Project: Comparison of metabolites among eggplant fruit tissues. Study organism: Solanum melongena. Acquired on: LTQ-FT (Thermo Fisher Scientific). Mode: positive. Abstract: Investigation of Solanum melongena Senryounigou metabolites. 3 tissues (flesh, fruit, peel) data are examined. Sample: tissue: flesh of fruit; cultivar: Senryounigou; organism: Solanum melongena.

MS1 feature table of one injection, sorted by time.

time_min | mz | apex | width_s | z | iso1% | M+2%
39.63 | 469.339 | 6.1e2 | 38 | - | - | -
39.67 | 1494.856 | 1.4e3 | 57 | - | - | -
39.67 | 810.395 | 1.2e3 | 77 | 1 | 60 | -
39.67 | 714.506 | 1.2e3 | 87 | - | - | -
39.67 | 469.362 | 7.8e2 | 43 | - | - | -
39.67 | 540.626 | 6.5e2 | 54 | - | - | -
39.67 | 377.023 | 5.7e2 | 35 | - | - | -
39.72 | 1123.707 | 2.9e3 | 55 | - | - | -
39.72 | 1102.618 | 1.7e3 | 39 | - | - | -
39.72 | 1132.711 | 1.3e3 | 31 | - | - | -
39.72 | 1124.598 | 1.2e3 | 69 | - | - | -
39.72 | 725.496 | 1.1e3 | 77 | - | - | -
39.72 | 377.045 | 9.7e2 | 47 | - | - | -
39.72 | 1133.831 | 8.4e2 | 19 | - | - | -
39.72 | 707.397 | 7.6e2 | 20 | - | - | -
39.72 | 726.526 | 7.5e2 | 16 | - | - | -
39.76 | 851.548 | 1.1e3 | 128 | - | - | -
39.81 | 1123.734 | 1.5e3 | 42 | - | - | -
39.81 | 454.293 | 1.0e3 | 12 | - | - | -
39.81 | 293.213 | 7.2e2 | 31 | - | - | -
39.85 | 1124.709 | 1.6e3 | 28 | - | - | -
39.85 | 1123.593 | 1.1e3 | 134 | - | - | -
39.85 | 573.488 | 1.1e3 | 122 | - | - | -
39.85 | 1123.816 | 7.3e2 | 47 | 1 | 88 | -
39.91 | 702.507 | 2.8e3 | 150 | 1 | 58 | -
39.91 | 760.513 | 2.0e3 | 107 | - | - | -
39.91 | 1123.509 | 1.2e3 | 109 | - | - | -
39.91 | 757.558 | 1.1e3 | 95 | - | - | -
39.91 | 235.188 | 5.2e2 | 17 | - | - | -
39.91 | 540.585 | 5.1e2 | 25 | - | - | -
39.91 | 610.248 | 4.9e2 | 34 | - | - | -
39.95 | 1121.730 | 8.9e2 | 44 | - | - | -
39.95 | 117.589 | 8.5e2 | 39 | - | - | -
39.95 | 551.833 | 5.8e2 | 25 | - | - | -
40.00 | 236.185 | 1.9e3 | 23 | - | - | -
40.00 | 304.641 | 1.1e3 | 20 | - | - | -
40.00 | 626.280 | 7.4e2 | 36 | - | - | -
40.00 | 379.029 | 6.3e2 | 49 | - | - | -
40.00 | 236.177 | 5.3e2 | 53 | - | - | -
40.05 | 724.503 | 7.1e2 | 41 | - | - | -
40.05 | 709.517 | 6.8e2 | 20 | - | - | -
40.09 | 378.016 | 2.1e3 | 25 | - | - | -
40.09 | 571.472 | 2.1e3 | 118 | - | - | -
40.09 | 709.500 | 1.1e3 | 87 | - | - | -
40.09 | 747.518 | 9.2e2 | 53 | - | - | -
40.09 | 687.517 | 7.2e2 | 22 | - | - | -
40.09 | 1135.751 | 7.0e2 | 14 | - | - | -
40.09 | 811.376 | 6.6e2 | 48 | - | - | -
40.09 | 744.512 | 6.3e2 | 41 | - | - | -
40.09 | 707.416 | 5.5e2 | 44 | - | - | -
40.14 | 708.468 | 2.6e3 | 193 | - | - | -
40.14 | 554.346 | 1.3e3 | 103 | - | - | -
40.14 | 1118.646 | 1.3e3 | 33 | - | - | -
40.14 | 188.017 | 7.6e2 | 48 | - | - | -
40.14 | 610.309 | 7.4e2 | 48 | - | - | -
40.14 | 835.526 | 6.1e2 | 28 | - | - | -
40.18 | 551.854 | 2.1e3 | 62 | - | - | -
40.18 | 1140.567 | 5.5e2 | 22 | - | - | -
40.18 | 551.331 | 5.5e2 | 31 | - | - | -
40.23 | 376.019 | 1.9e3 | 22 | - | - | -
40.23 | 540.593 | 8.5e2 | 41 | - | - | -
40.23 | 304.647 | 6.9e2 | 17 | - | - | -
40.23 | 405.203 | 4.8e2 | 30 | - | - | -
40.28 | 700.490 | 9.6e2 | 22 | - | - | -
40.28 | 688.500 | 9.5e2 | 69 | - | - | -
40.28 | 541.615 | 8.7e2 | 47 | - | - | -
40.28 | 1124.764 | 7.9e2 | 50 | - | - | -
40.28 | 707.396 | 4.9e2 | 36 | - | - | -
40.32 | 609.267 | 1.4e3 | 25 | - | - | -
40.32 | 1494.832 | 1.1e3 | 47 | - | - | -
40.32 | 117.589 | 8.1e2 | 36 | - | - | -
40.32 | 1124.557 | 7.4e2 | 80 | - | - | -
40.32 | 685.465 | 4.2e2 | 28 | - | - | -
40.37 | 1119.779 | 1.7e3 | 61 | - | - | -
40.37 | 712.501 | 7.3e2 | 50 | - | - | -
40.37 | 625.248 | 4.9e2 | 38 | - | - | -
40.37 | 380.047 | 4.5e2 | 14 | - | - | -
40.41 | 378.016 | 2.3e3 | 37 | - | - | -
40.41 | 782.571 | 1.1e3 | 17 | - | - | -
40.41 | 1103.759 | 6.1e2 | 33 | - | - | -
40.41 | 469.345 | 4.7e2 | 28 | - | - | -
40.46 | 507.272 | 2.0e3 | 19 | - | - | -
40.46 | 1133.833 | 1.0e3 | 30 | - | - | -
40.46 | 1139.567 | 9.8e2 | 75 | - | - | -
40.46 | 756.513 | 6.3e2 | 28 | - | - | -
40.51 | 304.640 | 1.1e3 | 108 | - | - | -
40.51 | 709.447 | 1.1e3 | 71 | - | - | -
40.51 | 382.029 | 1.0e3 | 57 | - | - | -
40.51 | 701.512 | 8.9e2 | 44 | - | - | -
40.51 | 744.530 | 6.3e2 | 44 | - | - | -
40.51 | 708.436 | 4.6e2 | 36 | - | - | -
40.55 | 704.523 | 1.2e3 | 50 | - | - | -
40.60 | 266.233 | 1.3e3 | 65 | - | - | -
40.60 | 608.275 | 1.1e3 | 37 | - | - | -
40.60 | 1140.744 | 7.9e2 | 72 | - | - | -
40.60 | 304.648 | 5.0e2 | 25 | - | - | -
40.65 | 745.492 | 9.6e2 | 61 | - | - | -
40.65 | 833.568 | 7.9e2 | 12 | - | - | -
40.65 | 610.235 | 7.1e2 | 23 | - | - | -
40.69 | 469.354 | 2.7e3 | 92 | - | - | -
40.69 | 376.019 | 1.9e3 | 25 | - | - | -
40.69 | 609.267 | 1.6e3 | 80 | - | - | -
40.69 | 1120.695 | 1.2e3 | 32 | - | - | -
40.69 | 683.464 | 1.2e3 | 19 | - | - | -
40.69 | 761.517 | 1.1e3 | 31 | - | - | -
40.73 | 378.040 | 2.3e3 | 32 | - | - | -
40.73 | 1123.758 | 9.7e2 | 42 | - | - | -
40.77 | 454.262 | 1.9e3 | 15 | - | - | -
40.77 | 611.287 | 1.1e3 | 25 | - | - | -
40.77 | 235.187 | 6.8e2 | 12 | - | - | -
40.77 | 378.055 | 4.8e2 | 54 | - | - | -
40.81 | 381.036 | 1.9e3 | 104 | - | - | -
40.81 | 521.304 | 1.4e3 | 9 | - | - | -
40.81 | 1118.600 | 8.0e2 | 8 | - | - | -
40.84 | 1118.639 | 2.0e3 | 27 | - | - | -
40.84 | 1147.761 | 1.3e3 | 16 | - | - | -
40.87 | 260.156 | 2.6e3 | 14 | 2 | 43 | -
40.87 | 377.041 | 2.1e3 | 97 | - | - | -
40.87 | 907.553 | 1.9e3 | 10 | - | - | -
40.87 | 1227.800 | 1.9e3 | 18 | - | - | -
40.87 | 907.632 | 9.6e2 | 8 | - | - | -
40.87 | 378.051 | 8.6e2 | 72 | - | - | -
40.87 | 540.927 | 8.2e2 | 26 | - | - | -
40.87 | 609.318 | 8.0e2 | 21 | - | - | -
40.90 | 521.315 | 2.9e3 | 14 | - | - | -
40.90 | 173.443 | 2.5e3 | 16 | - | - | -
40.90 | 173.444 | 2.2e3 | 18 | - | - | -
40.90 | 907.608 | 1.9e3 | 10 | - | - | -
40.90 | 260.180 | 1.5e3 | 29 | - | - | -
40.90 | 520.250 | 1.4e3 | 23 | - | - | -
40.90 | 173.447 | 1.2e3 | 20 | - | - | -
40.90 | 380.022 | 1.2e3 | 321 | - | - | -
40.90 | 520.232 | 1.1e3 | 18 | - | - | -
40.94 | 260.163 | 2.8e3 | 16 | - | - | -
40.94 | 1228.811 | 2.5e3 | 27 | - | - | -
40.94 | 973.534 | 2.2e3 | 8 | 1 | 55 | -
40.94 | 173.448 | 2.1e3 | 16 | - | - | -
40.94 | 973.501 | 1.4e3 | 8 | - | - | -
40.97 | 1039.530 | 2.9e3 | 14 | 1 | 54 | -
40.97 | 1039.739 | 2.2e3 | 10 | - | - | -
40.97 | 1139.743 | 1.7e3 | 29 | - | - | -
40.97 | 227.148 | 1.6e3 | 16 | - | - | -
40.97 | 173.446 | 1.5e3 | 16 | - | - | -
40.97 | 173.441 | 1.3e3 | 18 | - | - | -
40.97 | 1118.552 | 1.2e3 | 53 | - | - | -
41.00 | 173.447 | 1.7e3 | 14 | - | - | -
41.00 | 260.673 | 1.6e3 | 20 | - | - | -
41.00 | 1039.625 | 1.5e3 | 10 | - | - | -
41.00 | 1133.794 | 1.0e3 | 37 | - | - | -
41.03 | 520.274 | 2.9e3 | 8 | - | - | -
41.03 | 260.671 | 1.7e3 | 20 | - | - | -
41.03 | 810.394 | 1.4e3 | 29 | - | - | -
41.03 | 227.150 | 1.2e3 | 20 | - | - | -
41.03 | 376.051 | 1.2e3 | 39 | - | - | -
41.03 | 520.218 | 8.7e2 | 18 | - | - | -
41.03 | 520.445 | 8.5e2 | 25 | - | - | -
41.07 | 1262.819 | 2.2e3 | 27 | 1 | 83 | -
41.07 | 378.016 | 1.9e3 | 27 | - | - | -
41.07 | 1139.698 | 1.6e3 | 98 | 1 | 84 | -
41.07 | 376.048 | 1.4e3 | 310 | - | - | -
41.07 | 1101.637 | 1.1e3 | 18 | - | - | -
41.07 | 520.412 | 1.0e3 | 27 | - | - | -
41.07 | 520.419 | 1.0e3 | 16 | - | - | -
41.07 | 173.440 | 1.0e3 | 22 | - | - | -
41.07 | 1140.745 | 9.8e2 | 20 | - | - | -
41.07 | 1101.823 | 9.7e2 | 23 | - | - | -
41.07 | 520.426 | 8.6e2 | 10 | - | - | -
41.10 | 236.180 | 9.6e2 | 48 | - | - | -
41.14 | 1102.749 | 2.2e3 | 9 | 1 | 34 | -
41.14 | 376.019 | 1.7e3 | 21 | - | - | -
41.14 | 1102.788 | 1.7e3 | 48 | - | - | -
41.14 | 1119.639 | 1.6e3 | 42 | - | - | -
41.14 | 1102.622 | 1.5e3 | 29 | - | - | -
41.18 | 551.853 | 1.9e3 | 103 | - | - | -
41.18 | 743.432 | 7.4e2 | 20 | - | - | -
41.22 | 480.308 | 2.4e3 | 16 | - | - | -
41.22 | 747.517 | 1.2e3 | 37 | - | - | -
41.22 | 833.566 | 7.9e2 | 65 | - | - | -
41.26 | 376.019 | 1.9e3 | 24 | - | - | -
41.26 | 743.449 | 9.3e2 | 139 | - | - | -
41.26 | 469.339 | 6.1e2 | 13 | - | - | -
41.26 | 709.515 | 5.3e2 | 13 | - | - | -
41.30 | 756.554 | 2.6e3 | 298 | - | - | -
41.30 | 686.484 | 2.5e3 | 68 | - | - | -
41.30 | 850.544 | 1.8e3 | 53 | 1 | 52 | -
41.30 | 304.641 | 1.6e3 | 65 | - | - | -
41.30 | 810.394 | 1.4e3 | 54 | - | - | -
41.30 | 304.634 | 1.3e3 | 160 | - | - | -
41.34 | 1104.708 | 1.4e3 | 163 | - | - | -
41.39 | 743.526 | 8.2e2 | 87 | - | - | -
41.39 | 559.342 | 6.5e2 | 38 | - | - | -
41.43 | 724.491 | 2.3e3 | 63 | - | - | -
41.43 | 811.377 | 9.3e2 | 66 | - | - | -
41.43 | 117.589 | 8.4e2 | 46 | - | - | -
41.43 | 609.318 | 4.4e2 | 27 | - | - | -
41.48 | 1123.594 | 1.3e3 | 49 | - | - | -
41.48 | 1133.708 | 1.2e3 | 108 | - | - | -
41.48 | 743.508 | 1.2e3 | 42 | - | - | -
41.48 | 1102.609 | 1.0e3 | 25 | - | - | -
41.48 | 573.488 | 9.2e2 | 40 | - | - | -
41.48 | 810.898 | 8.8e2 | 27 | - | - | -
41.48 | 686.453 | 6.7e2 | 30 | - | - | -
41.52 | 378.016 | 2.3e3 | 21 | - | - | -
41.52 | 760.512 | 1.8e3 | 55 | - | - | -
41.52 | 811.920 | 1.5e3 | 68 | - | - | -
41.52 | 703.510 | 1.3e3 | 111 | - | - | -
41.52 | 1102.832 | 7.0e2 | 42 | - | - | -
41.52 | 378.010 | 5.7e2 | 63 | - | - | -
41.57 | 1123.706 | 2.7e3 | 32 | 1 | 72 | -
41.57 | 723.496 | 2.2e3 | 234 | - | - | -
41.57 | 266.232 | 1.4e3 | 82 | - | - | -
41.57 | 611.288 | 1.2e3 | 41 | - | - | -
41.57 | 1123.585 | 1.1e3 | 45 | - | - | -
41.57 | 725.494 | 1.1e3 | 41 | - | - | -
41.57 | 376.009 | 5.6e2 | 25 | - | - | -
41.57 | 744.452 | 5.3e2 | 25 | - | - | -
41.62 | 744.512 | 6.9e2 | 32 | - | - | -
41.62 | 833.496 | 5.8e2 | 22 | - | - | -
41.66 | 1118.552 | 7.7e2 | 38 | - | - | -
41.66 | 376.052 | 6.8e2 | 30 | - | - | -
41.66 | 572.476 | 6.7e2 | 42 | - | - | -
41.66 | 540.937 | 6.7e2 | 25 | - | - | -
41.66 | 743.412 | 6.1e2 | 56 | - | - | -
41.66 | 236.180 | 5.2e2 | 27 | - | - | -
41.71 | 687.496 | 2.8e3 | 151 | - | - | -
41.71 | 1123.759 | 1.4e3 | 25 | 1 | 50 | -
41.71 | 704.522 | 1.3e3 | 66 | - | - | -
41.71 | 609.242 | 8.6e2 | 30 | - | - | -
41.71 | 810.852 | 7.4e2 | 51 | - | - | -
41.71 | 1133.796 | 6.5e2 | 30 | - | - | -
41.75 | 376.019 | 1.7e3 | 25 | - | - | -
41.75 | 728.523 | 1.5e3 | 51 | - | - | -
41.75 | 761.517 | 1.4e3 | 93 | - | - | -
41.75 | 249.206 | 1.4e3 | 28 | - | - | -
41.75 | 295.221 | 7.6e2 | 16 | - | - | -
41.75 | 1126.713 | 6.6e2 | 17 | - | - | -
41.75 | 743.544 | 6.6e2 | 42 | - | - | -
41.80 | 541.281 | 2.5e3 | 42 | - | - | -
41.80 | 1120.696 | 1.1e3 | 33 | - | - | -
41.80 | 741.525 | 1.1e3 | 46 | - | - | -
41.80 | 382.029 | 1.1e3 | 58 | - | - | -
41.80 | 1124.557 | 8.8e2 | 66 | - | - | -
41.80 | 379.031 | 7.8e2 | 41 | - | - | -
41.80 | 607.264 | 7.5e2 | 11 | - | - | -
41.85 | 711.497 | 2.2e3 | 114 | - | - | -
41.85 | 688.499 | 8.7e2 | 38 | - | - | -
41.94 | 1124.780 | 6.8e2 | 54 | - | - | -
41.94 | 1139.784 | 5.3e2 | 37 | - | - | -
41.98 | 1133.709 | 1.1e3 | 32 | - | - | -
41.98 | 1126.688 | 9.0e2 | 25 | - | - | -
41.98 | 405.197 | 8.6e2 | 44 | - | - | -
41.98 | 744.474 | 7.7e2 | 22 | - | - | -
41.98 | 709.515 | 7.7e2 | 87 | - | - | -
41.98 | 811.442 | 6.0e2 | 19 | - | - | -
41.98 | 811.352 | 5.6e2 | 39 | - | - | -
42.03 | 309.998 | 9.8e2 | 21 | - | - | -
42.03 | 707.398 | 8.2e2 | 19 | - | - | -
42.03 | 1124.826 | 7.4e2 | 33 | - | - | -
42.07 | 693.449 | 1.3e3 | 59 | - | - | -
42.07 | 482.324 | 1.1e3 | 15 | - | - | -
42.07 | 376.053 | 7.3e2 | 62 | - | - | -
42.11 | 520.367 | 2.9e3 | 15 | - | - | -
42.11 | 376.018 | 2.0e3 | 15 | - | - | -
42.15 | 743.460 | 7.2e2 | 15 | - | - | -
42.15 | 1102.829 | 5.5e2 | 17 | - | - | -
42.19 | 480.308 | 2.2e3 | 19 | - | - | -
42.19 | 1123.759 | 1.0e3 | 15 | - | - | -
42.19 | 260.178 | 8.1e2 | 24 | - | - | -
42.19 | 520.272 | 8.1e2 | 24 | - | - | -
42.19 | 236.179 | 6.9e2 | 73 | - | - | -
42.19 | 833.447 | 6.5e2 | 18 | - | - | -
42.19 | 520.421 | 5.1e2 | 15 | - | - | -
42.23 | 1228.813 | 1.9e3 | 12 | - | - | -
42.23 | 377.041 | 1.9e3 | 44 | - | - | -
42.23 | 520.386 | 1.6e3 | 22 | - | - | -
42.23 | 260.677 | 8.7e2 | 20 | - | - | -
42.23 | 260.161 | 8.5e2 | 24 | - | - | -
42.23 | 1133.654 | 6.7e2 | 32 | - | - | -
42.23 | 1118.601 | 5.9e2 | 17 | - | - | -
42.27 | 260.168 | 2.9e3 | 19 | 2 | 27 | -
42.27 | 260.171 | 2.6e3 | 10 | 2 | 30 | -
42.27 | 378.016 | 2.0e3 | 29 | - | - | -
42.27 | 260.159 | 1.6e3 | 24 | - | - | -
42.27 | 1226.798 | 1.6e3 | 27 | - | - | -
42.27 | 521.306 | 1.5e3 | 17 | - | - | -
42.27 | 609.266 | 1.5e3 | 133 | - | - | -
42.27 | 1262.818 | 1.5e3 | 20 | - | - | -
42.27 | 1142.660 | 1.4e3 | 35 | - | - | -
42.27 | 260.668 | 1.3e3 | 19 | - | - | -
42.27 | 480.314 | 1.3e3 | 17 | - | - | -
42.27 | 260.175 | 1.3e3 | 22 | - | - | -
42.27 | 521.381 | 1.2e3 | 19 | - | - | -
42.27 | 391.285 | 1.2e3 | 27 | - | - | -
42.27 | 173.443 | 1.2e3 | 12 | - | - | -
42.27 | 260.174 | 1.0e3 | 22 | - | - | -
42.27 | 713.511 | 8.9e2 | 17 | - | - | -
42.31 | 520.379 | 1.7e3 | 22 | - | - | -
42.31 | 1132.706 | 1.7e3 | 58 | - | - | -
42.31 | 1146.756 | 1.5e3 | 41 | - | - | -
42.31 | 260.157 | 1.1e3 | 22 | - | - | -
42.31 | 1121.732 | 9.4e2 | 15 | - | - | -
42.31 | 308.001 | 8.4e2 | 43 | - | - | -
42.31 | 810.349 | 7.9e2 | 106 | 2 | 88 | -
42.31 | 520.256 | 7.6e2 | 17 | - | - | -
42.31 | 173.448 | 4.9e2 | 25 | - | - | -
42.31 | 520.239 | 4.6e2 | 17 | - | - | -
42.35 | 378.030 | 1.2e3 | 17 | - | - | -
42.35 | 683.464 | 9.8e2 | 65 | - | - | -
42.35 | 1119.601 | 9.8e2 | 42 | - | - | -
42.35 | 757.557 | 9.6e2 | 12 | - | - | -
42.35 | 609.319 | 6.4e2 | 22 | - | - | -
42.35 | 376.060 | 5.4e2 | 37 | - | - | -
42.39 | 810.896 | 1.0e3 | 79 | - | - | -
42.39 | 1229.816 | 8.7e2 | 17 | - | - | -
42.39 | 1119.631 | 7.8e2 | 24 | - | - | -
42.52 | 724.491 | 2.0e3 | 32 | - | - | -
42.52 | 740.523 | 1.7e3 | 168 | - | - | -
42.52 | 380.026 | 1.2e3 | 56 | - | - | -
42.52 | 744.531 | 6.7e2 | 16 | - | - | -
42.56 | 609.269 | 1.5e3 | 21 | - | - | -
42.56 | 1119.781 | 1.4e3 | 361 | - | - | -
42.56 | 573.488 | 1.4e3 | 47 | - | - | -
42.56 | 540.593 | 7.4e2 | 18 | - | - | -
42.56 | 1140.481 | 4.9e2 | 21 | - | - | -
42.60 | 1120.698 | 1.8e3 | 13 | - | - | -
42.60 | 872.538 | 1.5e3 | 16 | - | - | -
42.60 | 704.523 | 1.4e3 | 41 | - | - | -
42.60 | 1124.823 | 7.0e2 | 38 | - | - | -
42.65 | 688.499 | 9.5e2 | 61 | - | - | -
42.65 | 725.494 | 8.6e2 | 22 | - | - | -
42.65 | 810.326 | 7.8e2 | 122 | 2 | 102 | -
42.65 | 701.511 | 7.7e2 | 25 | - | - | -
42.65 | 377.044 | 4.1e2 | 16 | - | - | -
42.69 | 295.227 | 2.1e3 | 14 | - | - | -
42.69 | 381.035 | 1.8e3 | 30 | - | - | -
42.69 | 709.499 | 1.0e3 | 32 | - | - | -
42.69 | 709.465 | 7.6e2 | 29 | - | - | -
42.69 | 188.018 | 7.1e2 | 22 | - | - | -
42.69 | 376.010 | 5.0e2 | 17 | - | - | -
42.74 | 1118.552 | 7.0e2 | 50 | - | - | -
42.79 | 728.523 | 1.3e3 | 69 | - | - | -
42.79 | 1101.827 | 8.0e2 | 82 | - | - | -
42.79 | 551.331 | 6.8e2 | 53 | 2 | 87 | -
42.79 | 610.299 | 5.7e2 | 27 | - | - | -
42.83 | 810.394 | 1.2e3 | 82 | - | - | -
42.83 | 382.029 | 1.1e3 | 28 | - | - | -
42.83 | 1123.759 | 9.9e2 | 22 | 1 | 109 | -
42.83 | 724.503 | 7.8e2 | 39 | - | - | -
42.83 | 609.319 | 6.7e2 | 22 | - | - | -
42.83 | 379.046 | 5.2e2 | 28 | - | - | -
42.88 | 469.354 | 2.3e3 | 28 | - | - | -
42.88 | 378.016 | 2.0e3 | 38 | - | - | -
42.88 | 304.642 | 7.4e2 | 33 | - | - | -
42.88 | 707.433 | 7.2e2 | 42 | - | - | -
42.88 | 610.269 | 7.1e2 | 22 | - | - | -
42.93 | 1123.596 | 1.4e3 | 20 | - | - | -
42.93 | 743.508 | 1.3e3 | 54 | 1 | 58 | -
42.93 | 810.962 | 1.1e3 | 140 | 2 | 53 | -
42.93 | 266.233 | 1.0e3 | 22 | - | - | -
42.93 | 377.033 | 6.7e2 | 75 | - | - | -
42.93 | 1120.786 | 5.4e2 | 25 | - | - | -
42.97 | 736.516 | 1.1e3 | 31 | 1 | 60 | -
42.97 | 709.446 | 9.1e2 | 111 | - | - | -
42.97 | 760.524 | 7.3e2 | 11 | - | - | -
43.02 | 1139.698 | 1.7e3 | 74 | 1 | 62 | -
43.02 | 1140.573 | 9.8e2 | 25 | - | - | -
43.02 | 540.960 | 7.2e2 | 22 | - | - | -
43.07 | 1132.570 | 7.9e2 | 101 | - | - | -
43.07 | 707.397 | 5.7e2 | 33 | - | - | -
43.11 | 376.019 | 1.9e3 | 44 | - | - | -
43.11 | 1133.709 | 1.5e3 | 58 | - | - | -
43.21 | 777.542 | 1.2e3 | 54 | - | - | -
43.25 | 613.470 | 1.4e3 | 17 | - | - | -
43.25 | 1119.647 | 1.2e3 | 96 | - | - | -
43.25 | 1102.537 | 8.7e2 | 369 | - | - | -
43.25 | 736.454 | 8.4e2 | 85 | - | - | -
43.25 | 376.053 | 7.8e2 | 77 | - | - | -
43.25 | 306.735 | 7.6e2 | 19 | - | - | -
43.30 | 736.530 | 1.1e3 | 101 | - | - | -
43.30 | 1133.792 | 1.1e3 | 86 | - | - | -
43.30 | 189.015 | 7.1e2 | 16 | - | - | -
43.34 | 338.341 | 2.0e3 | 22 | - | - | -
43.34 | 378.016 | 1.9e3 | 19 | - | - | -
43.34 | 1120.686 | 1.4e3 | 28 | - | - | -
43.39 | 613.470 | 1.8e3 | 27 | - | - | -
43.39 | 1147.759 | 1.3e3 | 36 | - | - | -
43.39 | 1494.779 | 1.2e3 | 61 | - | - | -
43.39 | 954.658 | 1.2e3 | 38 | - | - | -
43.39 | 954.580 | 1.1e3 | 49 | - | - | -
43.39 | 613.432 | 1.1e3 | 54 | - | - | -
43.39 | 573.282 | 9.5e2 | 30 | - | - | -
43.39 | 1118.599 | 8.5e2 | 101 | - | - | -
43.39 | 555.272 | 7.9e2 | 33 | - | - | -
43.39 | 540.927 | 6.4e2 | 57 | - | - | -
43.39 | 189.014 | 5.3e2 | 16 | - | - | -
43.39 | 377.025 | 4.4e2 | 55 | - | - | -
43.43 | 954.636 | 2.0e3 | 52 | - | - | -
43.43 | 1119.632 | 1.3e3 | 27 | - | - | -
43.43 | 559.352 | 1.3e3 | 41 | - | - | -
43.43 | 1118.859 | 1.1e3 | 93 | - | - | -
